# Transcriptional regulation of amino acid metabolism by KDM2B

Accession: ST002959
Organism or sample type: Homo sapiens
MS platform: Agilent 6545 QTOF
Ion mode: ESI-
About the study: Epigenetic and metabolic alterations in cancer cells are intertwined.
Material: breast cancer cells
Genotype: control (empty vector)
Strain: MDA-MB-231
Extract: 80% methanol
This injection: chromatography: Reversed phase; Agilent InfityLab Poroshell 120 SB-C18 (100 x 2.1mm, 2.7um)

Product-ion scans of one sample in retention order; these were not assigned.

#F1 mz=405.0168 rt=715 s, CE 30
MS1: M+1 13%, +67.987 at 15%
173.0809:54;240.9887:410;254.9864:108
256.9832:57;260.9955:970;261.9984:58
276.9883:73;281.0015:1000;282.0051:61
284.9796:66;301.0074:125;324.9883:139
360.9075:219;361.9111:57

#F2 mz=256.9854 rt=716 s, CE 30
71.0060:167;92.9947:917;140.9963:392
142.9910:88;146.9863:67;152.9959:67
170.9855:239;180.9876:68;192.9904:247
197.0032:117;208.9845:822;216.9904:634
228.9868:75;236.9779:1000

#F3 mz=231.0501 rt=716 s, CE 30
87.0051:55;99.9243:98;100.0248:38
101.0036:45;115.9193:116;144.9225:38
147.0049:35;171.0048:59;182.9855:74
190.9915:186;210.9992:277;212.0028:38
213.1405:40;231.0515:1000

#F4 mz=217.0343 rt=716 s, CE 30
85.0125:5;86.0085:62;87.0051:60
144.0313:11;152.9959:9;171.0302:18
172.0265:49;174.0221:6;176.9971:8
197.0032:22;199.0222:25;200.0192:31
217.0328:1000

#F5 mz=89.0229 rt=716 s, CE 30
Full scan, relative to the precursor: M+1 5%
59.0998:43;70.0905:219;76.6253:41
85.7865:59;89.0233:1000

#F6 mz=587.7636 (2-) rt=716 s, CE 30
95.0236:192;98.0228:314;130.0856:250
183.1124:130;210.0776:419;227.1020:690
243.1098:330;324.1232:210;363.2010:150
372.1671:413;443.1984:153;460.2218:1000
461.2266:218;785.3365:136

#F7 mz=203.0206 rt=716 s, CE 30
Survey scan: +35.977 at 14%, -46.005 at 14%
129.0197:63;130.0166:186;157.0152:335
158.0108:1000;182.9877:34

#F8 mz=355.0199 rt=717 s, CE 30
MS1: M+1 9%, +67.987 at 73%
154.9915:118;204.9882:347;210.9991:566
228.9901:125;231.0053:1000;246.9993:90
248.9960:92;251.0130:366;254.9864:176
266.9879:183;270.9794:313;274.9956:297
294.9820:159;314.9894:193

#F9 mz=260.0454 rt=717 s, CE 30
128.0236:46;129.0198:644;130.0166:1000
131.0122:291;154.9919:31;192.9898:35
216.0384:102;217.0329:274;218.0307:107
240.9868:30;242.0343:70;243.0308:133
260.0463:82

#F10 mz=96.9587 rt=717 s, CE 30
78.9574:646;79.9556:36;96.9584:1000

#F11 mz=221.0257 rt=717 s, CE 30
70.9941:67;89.0034:157;103.9190:61
130.0166:52;131.0123:154;154.9915:273
174.0241:326;175.0192:1000;176.0206:91
180.9922:61;185.8742:100;191.0140:72
200.9969:65;221.0266:260

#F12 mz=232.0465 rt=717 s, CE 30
86.0085:28;87.0051:49;99.9243:57
101.0209:31;102.0036:59;115.9193:40
116.9945:32;166.9917:25;190.9915:34
193.0077:33;204.9881:30;210.9992:33
212.9959:35;232.0474:1000

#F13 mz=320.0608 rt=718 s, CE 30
70.0415:772;174.0243:959;175.0193:1000
189.0363:563;214.9942:544;216.9874:661
232.9823:695;236.9968:592;240.9882:562
252.9900:461;260.9956:682;278.9876:933
298.9917:613;302.0504:697

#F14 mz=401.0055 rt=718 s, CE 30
72.9733:162;80.9888:139;130.8915:158
231.0049:282;237.0141:582;248.9960:399
256.9839:733;276.9927:1000;296.9940:715
310.7950:145;356.9131:772;357.0369:293
383.0373:469;384.0347:296

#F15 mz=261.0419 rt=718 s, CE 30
129.0198:252;130.0166:1000;131.0123:647
217.0357:164;218.0308:265;219.0264:35
243.0304:102;244.0288:88;261.0429:104

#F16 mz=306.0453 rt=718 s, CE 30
130.0167:157;131.0122:172;173.0270:148
174.0242:845;175.0192:1000;216.9901:119
244.0283:128;244.9830:103;262.0385:173
263.0346:101;266.9865:382;287.0390:242
288.0332:626;289.0329:219

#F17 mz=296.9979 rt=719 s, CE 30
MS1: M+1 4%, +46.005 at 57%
68.9942:539;92.9947:103;112.9848:1000
162.9978:802;193.0077:55;208.9846:137
213.0136:72;216.9904:81;226.9950:152
228.9901:90;236.9760:73;256.9822:363
276.9883:165;296.9961:177

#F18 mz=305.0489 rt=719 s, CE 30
130.0168:131;131.0124:131;173.0268:411
174.0242:1000;175.0190:458;216.9906:124
244.9822:233;261.0430:118;262.0382:136
264.9914:244;284.9971:116;286.0417:157
287.0391:531;288.0333:386

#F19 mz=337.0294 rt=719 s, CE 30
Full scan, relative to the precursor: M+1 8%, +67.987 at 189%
166.9917:130;176.0295:113;193.0077:503
204.9881:290;213.0136:480;228.9901:157
232.9848:1000;237.0003:375;248.9960:343
252.9900:448;256.9812:570;276.9908:589
296.9968:549;316.9870:359

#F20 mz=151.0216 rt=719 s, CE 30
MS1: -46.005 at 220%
52.0163:41;71.9877:58;83.9432:41
104.0198:245;105.0157:1000;131.0122:252

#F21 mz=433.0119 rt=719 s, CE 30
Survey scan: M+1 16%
63.8835:124;67.8938:116;72.9715:133
238.9958:138;240.9882:194;249.0146:362
260.9956:198;268.9851:807;288.9914:1000
308.9943:565;329.0040:247

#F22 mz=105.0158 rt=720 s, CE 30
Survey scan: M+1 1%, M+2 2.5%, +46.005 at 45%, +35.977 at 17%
51.7946:306;55.7291:279;67.3915:265
70.3702:1000;97.7226:333

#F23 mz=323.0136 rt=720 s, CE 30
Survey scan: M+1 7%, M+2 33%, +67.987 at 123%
146.9880:142;192.9901:1000;198.9984:874
214.9942:161;216.9904:350;219.0050:961
222.9812:235;239.0098:299;242.9876:435
254.9864:255;258.9797:207;262.9947:408
282.9789:805;302.9836:228

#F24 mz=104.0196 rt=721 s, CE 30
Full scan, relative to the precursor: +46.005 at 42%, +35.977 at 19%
53.5893:395;54.9007:472;57.3982:435
57.7454:493;69.0492:450;72.1775:1000
78.5167:544;90.2963:429;91.1149:458

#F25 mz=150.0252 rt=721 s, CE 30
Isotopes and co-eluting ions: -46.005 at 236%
56.0454:48;65.9200:47;80.0935:57
82.9548:53;104.0195:580;105.0158:1000
130.0166:122;131.0123:231

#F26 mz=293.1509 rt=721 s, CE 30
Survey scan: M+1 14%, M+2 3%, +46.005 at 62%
69.9956:170;92.9938:62;130.0166:56
131.0123:271;189.1275:996;190.1307:69
219.0268:96;221.1171:194;232.9823:162
245.0230:44;250.1440:1000;251.1490:81
252.9888:163;272.9982:146

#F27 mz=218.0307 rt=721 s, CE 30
86.0084:27;87.0050:66;112.9837:7
130.0166:6;131.0123:8;144.0314:6
145.0284:14;172.0273:32;173.0247:41
178.9904:7;198.9823:10;200.0194:17
201.0159:15;218.0310:1000

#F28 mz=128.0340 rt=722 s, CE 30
51.8027:452;88.6912:447;128.0344:1000

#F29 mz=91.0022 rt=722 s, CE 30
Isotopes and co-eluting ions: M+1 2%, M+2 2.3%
70.8474:1000;78.6277:485;81.5853:476
85.0460:456

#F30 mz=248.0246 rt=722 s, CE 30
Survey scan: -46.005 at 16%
130.0164:177;131.0121:233;173.0269:107
174.0243:559;175.0193:396;201.0213:138
202.0197:810;203.0150:531;217.0326:263
218.0308:1000;219.0268:554;220.0295:102
226.9944:188;228.9901:287

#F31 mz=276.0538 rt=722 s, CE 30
129.0201:82;130.0153:731;131.0123:1000
144.0314:385;145.0285:476;192.9879:130
231.0515:60;232.0473:272;233.0433:147
244.0292:53;254.9862:98;256.9832:50
258.0422:81;276.0566:89

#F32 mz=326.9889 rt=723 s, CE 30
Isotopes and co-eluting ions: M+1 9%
216.9904:58;238.9923:32;242.9876:1000
243.9895:36;246.9993:35;262.9914:123
266.9866:238;286.9888:40;306.9796:32
326.9869:57

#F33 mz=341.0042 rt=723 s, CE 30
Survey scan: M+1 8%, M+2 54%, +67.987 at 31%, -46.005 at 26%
68.9942:56;214.9942:93;216.9901:501
232.9857:82;236.9966:1000;240.9882:73
252.9900:61;254.9864:149;257.0031:317
260.9996:84;280.9838:148;292.9838:58
300.9926:141;320.9966:104

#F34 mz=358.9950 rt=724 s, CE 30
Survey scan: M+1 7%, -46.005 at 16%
69.9721:112;232.9857:41;250.9942:36
254.9861:1000;255.9896:45;274.9915:146
278.9865:109;298.9936:83;315.0265:38
318.9824:56;338.9895:39

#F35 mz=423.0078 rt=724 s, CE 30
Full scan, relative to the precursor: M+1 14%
55.0117:58;60.0802:52;136.1300:47
200.9834:51;219.1868:60;248.9960:84
278.9883:1000;279.9901:56;298.9912:911
318.9986:150;374.1710:52

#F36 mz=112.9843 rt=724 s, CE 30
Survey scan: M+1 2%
68.9943:1000;69.9826:91;112.9837:45

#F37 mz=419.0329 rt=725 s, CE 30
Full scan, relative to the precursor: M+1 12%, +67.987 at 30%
112.9848:114;114.0390:95;228.9901:215
234.9989:251;244.9830:128;248.9960:206
255.0058:1000;266.9879:369;275.0102:757
278.9886:98;294.9820:720;298.9966:203
314.9894:311

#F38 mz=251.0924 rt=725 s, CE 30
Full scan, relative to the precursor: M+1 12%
179.1066:130;182.9855:40;186.9970:32
190.9915:59;205.0855:38;210.9992:135
223.0981:1000;224.1004:84;231.0049:117
233.0430:49;251.0923:754

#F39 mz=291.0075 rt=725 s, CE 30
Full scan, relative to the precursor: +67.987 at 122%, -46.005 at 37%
129.0198:151;130.0164:554;131.0122:548
145.0282:468;166.9917:91;186.9969:1000
204.9882:317;207.0047:423;218.0310:164
223.0002:97;230.9883:229;244.0293:140
250.9942:265;270.9760:452

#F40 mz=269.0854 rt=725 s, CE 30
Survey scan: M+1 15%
116.9945:17;164.9957:30;176.1891:13
181.0061:12;182.9879:26;188.9969:35
200.9969:13;204.9909:14;205.1218:29
209.0018:46;220.9830:40;228.9901:201
248.9976:162;269.0857:1000

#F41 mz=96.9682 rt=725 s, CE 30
78.9574:1000;79.9556:53

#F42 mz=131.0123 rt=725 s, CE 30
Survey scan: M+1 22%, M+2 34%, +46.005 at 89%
52.0049:648;54.9011:830;56.9076:807
62.0492:740;75.0130:919;82.8910:623
90.1086:1000;96.9728:855;104.0035:716
109.0480:752;112.8551:743;114.1141:825
119.0756:682;131.0137:739

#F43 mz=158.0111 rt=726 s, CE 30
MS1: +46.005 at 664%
63.0125:32;89.0233:40;92.9947:62
97.0644:38;102.9878:73;114.9874:122
129.0198:92;130.0167:1000;131.0123:984
140.0938:32;158.0109:235

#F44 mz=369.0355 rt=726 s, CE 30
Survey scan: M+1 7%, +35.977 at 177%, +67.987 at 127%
198.9957:138;205.0076:390;216.9904:274
225.0132:565;236.9968:164;244.9832:847
248.9960:190;264.9911:1000;269.0062:221
282.9824:139;284.9978:199;288.9867:241
328.9814:124;348.9912:210

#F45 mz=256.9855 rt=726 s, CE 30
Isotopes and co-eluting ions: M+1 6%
70.0304:143;92.9946:1000;128.0234:45
137.0235:196;140.9961:509;142.9910:91
170.9855:179;180.9876:90;192.9899:124
208.9847:855;209.9883:43;213.0551:304
216.9907:500;236.9782:914

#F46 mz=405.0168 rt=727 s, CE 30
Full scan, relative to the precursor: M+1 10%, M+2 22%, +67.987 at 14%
70.0805:127;146.9863:52;240.9879:390
254.9864:178;256.9832:59;260.9951:895
278.9841:46;281.0014:1000;284.9796:47
301.0074:144;304.9844:69;321.0185:44
324.9939:95;360.9140:52

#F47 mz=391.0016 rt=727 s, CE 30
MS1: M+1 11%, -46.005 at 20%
216.9874:76;264.9882:36;266.9880:1000
286.9931:461;290.1880:134;290.9867:42
291.1940:35;307.0000:56;330.9827:53
366.3461:32

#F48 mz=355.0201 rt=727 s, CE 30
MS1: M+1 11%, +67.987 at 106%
70.0910:224;154.9915:154;204.9886:467
206.9874:96;210.9988:445;231.0047:1000
251.0127:342;254.9864:166;266.9879:141
270.9797:208;274.9924:157;294.9781:310
314.9894:178;334.9940:166

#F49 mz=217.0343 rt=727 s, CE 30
85.0125:6;86.0084:59;87.0051:55
111.0063:6;130.0166:10;143.0348:9
144.0313:19;152.9959:10;171.0302:23
172.0269:53;176.9971:6;197.0032:7
200.0191:39;217.0358:1000

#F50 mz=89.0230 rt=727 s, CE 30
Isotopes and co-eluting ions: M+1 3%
64.2131:47;71.3038:73;75.1580:47
76.2178:48;89.0233:1000

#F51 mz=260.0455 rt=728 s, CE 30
59.0125:44;128.0236:51;129.0198:564
130.0166:1000;131.0123:267;197.1528:73
199.1339:169;216.0382:98;217.0357:275
218.0308:95;241.1440:42;242.0347:77
243.0305:113;260.0466:86

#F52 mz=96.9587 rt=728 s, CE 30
78.9574:686;79.9556:44;96.9584:1000

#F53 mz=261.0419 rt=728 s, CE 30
129.0198:263;130.0166:1000;131.0122:600
217.0356:166;218.0307:235;243.0306:96
244.0292:91;261.0428:92

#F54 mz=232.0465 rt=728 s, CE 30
86.0085:29;87.0051:53;99.9243:34
101.0036:41;102.0037:67;115.9193:63
116.9933:22;144.9225:30;187.8707:23
190.9915:26;193.0077:24;210.9992:37
212.9959:41;232.0474:1000

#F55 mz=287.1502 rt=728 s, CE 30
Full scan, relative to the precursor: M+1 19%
83.0488:1000;127.0385:125;145.0499:481
159.1017:612;182.9879:112;198.9983:148
202.9929:103;206.9885:216;216.9904:108
226.9947:399;247.0002:383;266.9865:805
269.1401:93;287.1506:585

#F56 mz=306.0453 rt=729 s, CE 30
130.0155:155;131.0125:187;173.0268:137
174.0243:877;175.0194:1000;216.9877:115
244.0254:130;244.9834:112;262.0384:211
264.9865:97;266.9871:416;287.0398:257
288.0335:693;289.0329:245

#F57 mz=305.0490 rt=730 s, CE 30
130.0164:115;131.0120:117;173.0268:358
174.0241:1000;175.0191:449;216.9903:111
244.9824:319;261.0399:123;262.0376:115
264.9915:327;284.9972:126;286.0424:117
287.0394:568;288.0336:417

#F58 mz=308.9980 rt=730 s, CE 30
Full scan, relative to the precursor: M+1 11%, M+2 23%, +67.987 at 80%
131.0123:73;204.9878:1000;219.0268:77
222.9718:52;224.9965:460;228.9901:111
240.9882:76;242.9876:71;245.0012:63
248.9951:271;267.9921:105;268.9852:162
288.9914:139;308.9995:165

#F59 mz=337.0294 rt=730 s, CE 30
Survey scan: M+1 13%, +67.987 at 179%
154.9915:193;193.0077:420;204.9881:345
213.0129:713;216.9904:223;228.9901:370
232.9860:1000;236.9968:401;248.9960:308
252.9900:441;256.9820:886;276.9916:972
296.9993:725;316.9870:645

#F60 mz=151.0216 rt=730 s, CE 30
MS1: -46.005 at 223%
104.0196:148;105.0157:1000;106.9898:35
130.0166:48;131.0120:272

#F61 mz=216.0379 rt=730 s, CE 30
71.0055:49;85.0125:21;86.0085:110
87.0051:50;130.0152:18;152.9959:17
171.0302:33;176.9948:23;194.9862:32
197.0032:42;198.0274:32;199.0223:43
216.0384:1000

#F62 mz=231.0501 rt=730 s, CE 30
86.0085:69;87.0059:66;99.9243:82
101.0209:33;115.9193:69;116.9945:35
144.9225:36;146.0811:32;171.0048:34
182.9879:67;187.8707:53;190.9915:154
211.0003:170;231.0514:1000

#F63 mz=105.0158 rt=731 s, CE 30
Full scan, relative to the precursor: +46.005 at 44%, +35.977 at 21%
56.2121:637;70.5070:645;72.1246:1000
97.7226:662

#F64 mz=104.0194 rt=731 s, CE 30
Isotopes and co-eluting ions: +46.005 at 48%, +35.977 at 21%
59.5044:966;81.5985:901;94.0611:1000

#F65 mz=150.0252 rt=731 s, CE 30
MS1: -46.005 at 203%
78.9986:57;103.0235:56;104.0195:678
105.0157:1000;123.9374:52;130.0166:178
131.0120:380

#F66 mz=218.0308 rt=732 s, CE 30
86.0084:25;87.0052:59;130.0166:7
131.0123:8;144.0330:8;145.0284:10
172.0273:33;173.0245:37;178.9904:7
198.9983:7;200.0191:24;201.0159:11
218.0310:1000

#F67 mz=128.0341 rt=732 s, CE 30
71.5241:442;72.9709:425;85.7827:376
128.0344:1000

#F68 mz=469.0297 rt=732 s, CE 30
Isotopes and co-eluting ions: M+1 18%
83.9439:99;264.9923:174;278.9841:183
284.9976:786;305.0050:1000;316.9817:173
325.0050:426;344.9818:341

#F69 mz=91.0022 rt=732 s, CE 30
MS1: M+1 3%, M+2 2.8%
61.3705:281;70.8463:1000

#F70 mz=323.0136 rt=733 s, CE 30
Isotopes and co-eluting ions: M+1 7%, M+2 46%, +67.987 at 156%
154.9915:223;174.9973:167;192.9903:474
198.9979:611;214.9942:137;216.9896:507
219.0055:592;239.0133:170;242.9876:183
254.9858:429;258.9837:148;262.9947:303
282.9790:1000;302.9847:483

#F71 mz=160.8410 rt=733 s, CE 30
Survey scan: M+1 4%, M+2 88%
57.0329:64;59.0125:33;72.9715:28
78.9228:26;99.0434:71;104.0196:30
116.9273:59;120.9902:44;131.9834:80
132.9797:199;140.9946:56;160.8403:1000

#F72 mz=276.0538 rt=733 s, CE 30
129.0196:71;130.0165:751;131.0122:1000
144.0313:296;145.0283:453;192.9895:113
231.0515:50;232.0471:256;233.0430:176
244.0292:43;254.9861:72;256.9832:37
258.0426:66;276.0543:88

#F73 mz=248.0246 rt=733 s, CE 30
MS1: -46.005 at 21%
70.0158:210;130.0168:183;131.0120:204
174.0240:577;175.0192:411;201.0213:149
202.0195:814;203.0146:490;217.0329:226
218.0307:1000;219.0260:412;220.0295:133
226.9952:165;228.9901:400

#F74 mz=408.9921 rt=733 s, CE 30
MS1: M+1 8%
72.9739:47;136.9913:49;148.8565:44
157.9750:47;199.8585:49;221.0017:74
265.0087:96;284.3282:46;304.9833:1000
324.9883:136;328.9870:56;334.0943:46
348.9912:55;404.8453:54

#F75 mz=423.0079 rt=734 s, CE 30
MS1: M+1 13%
141.9908:53;213.1405:51;228.9901:65
248.9960:120;256.9832:78;278.9882:937
298.9915:1000;299.9946:59;318.9986:186

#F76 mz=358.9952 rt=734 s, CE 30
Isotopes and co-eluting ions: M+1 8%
69.8800:136;250.9942:51;254.9860:1000
255.9896:36;274.9926:139;278.9856:130
298.9942:123;314.0318:55;315.0265:63
318.9824:41;338.9836:39

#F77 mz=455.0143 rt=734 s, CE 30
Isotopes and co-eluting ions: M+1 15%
116.0224:72;153.9281:74;165.1405:72
290.9857:1000;304.9844:75;310.9919:809
330.9998:314;351.0097:133

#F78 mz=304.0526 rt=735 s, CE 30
130.0166:129;154.9915:97;173.0268:873
174.0240:1000;175.0193:170;216.9902:274
220.9830:96;244.9824:388;261.0436:115
264.9867:315;282.9794:196;284.9978:163
286.0410:442;287.0387:680

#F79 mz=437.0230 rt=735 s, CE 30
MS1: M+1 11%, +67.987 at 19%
55.8913:75;68.9942:94;69.9865:298
173.8654:75;217.1967:73;252.9900:168
266.9879:227;272.9961:1000;293.0028:857
313.0103:345;316.9870:122;333.0138:104
367.2924:82;374.1916:76

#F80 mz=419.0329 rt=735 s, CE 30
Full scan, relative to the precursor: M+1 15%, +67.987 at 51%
71.8997:167;92.9547:91;199.0383:104
228.9901:225;234.9989:308;248.9960:243
255.0060:925;266.9879:307;275.0105:1000
294.9820:873;298.9966:198;314.9894:361
334.9940:145;389.9776:100

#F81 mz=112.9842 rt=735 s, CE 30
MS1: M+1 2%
68.9942:1000;71.2832:45;112.9848:54

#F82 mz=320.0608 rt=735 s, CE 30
174.0239:775;175.0193:1000;188.0394:551
189.0363:488;216.9897:660;232.9857:618
236.9968:603;238.9923:451;240.9917:511
260.9956:521;278.9846:706;298.9917:543
300.9926:493;302.0496:784

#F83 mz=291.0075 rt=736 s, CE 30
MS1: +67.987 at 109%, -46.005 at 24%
130.0164:695;131.0120:852;144.0314:198
145.0283:579;186.9995:1000;204.9876:530
207.0036:719;217.0359:194;218.0310:290
230.9883:341;244.0293:253;245.0230:169
250.9942:290;270.9760:604

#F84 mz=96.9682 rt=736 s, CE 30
78.9574:1000;79.9556:66

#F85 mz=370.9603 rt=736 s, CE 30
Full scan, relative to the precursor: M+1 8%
68.9942:39;82.9591:127;132.9566:1000
266.9876:90;286.9934:35;290.9854:47
310.9978:31

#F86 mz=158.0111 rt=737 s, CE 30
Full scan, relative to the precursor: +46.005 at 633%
89.0233:55;92.9938:68;102.9878:91
113.0589:37;114.9874:172;125.0057:33
129.0198:108;130.0164:971;131.0121:1000
158.0108:267

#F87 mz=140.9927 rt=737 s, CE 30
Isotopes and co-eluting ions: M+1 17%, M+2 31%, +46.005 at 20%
54.5563:849;62.1002:915;64.4034:886
81.2890:846;96.9457:1000;124.5654:863

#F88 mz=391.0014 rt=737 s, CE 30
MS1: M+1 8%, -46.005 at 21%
70.0304:129;112.9837:38;216.9874:55
244.9830:30;266.9876:1000;267.9879:43
286.9926:443;290.9867:34;330.9770:32

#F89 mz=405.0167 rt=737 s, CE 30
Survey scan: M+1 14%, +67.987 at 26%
231.0049:62;238.9923:55;240.9883:254
254.9856:227;260.9954:1000;281.0014:820
284.9796:62;296.9961:63;301.0090:194
304.9844:91;324.9883:80;344.9879:46
365.0063:52;384.9787:47

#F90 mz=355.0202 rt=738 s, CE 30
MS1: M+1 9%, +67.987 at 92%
204.9872:459;210.9988:417;226.9918:123
228.9868:98;231.0046:1000;251.0127:414
254.9903:173;266.9879:208;270.9822:398
274.9967:245;286.9980:110;294.9820:379
314.9894:255;334.9940:106

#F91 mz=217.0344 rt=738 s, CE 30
86.0084:62;87.0050:59;130.0152:10
143.0348:7;144.0313:17;146.1515:6
152.9959:8;171.0302:16;172.0275:54
188.0418:7;197.0032:16;199.0223:15
200.0189:39;217.0329:1000
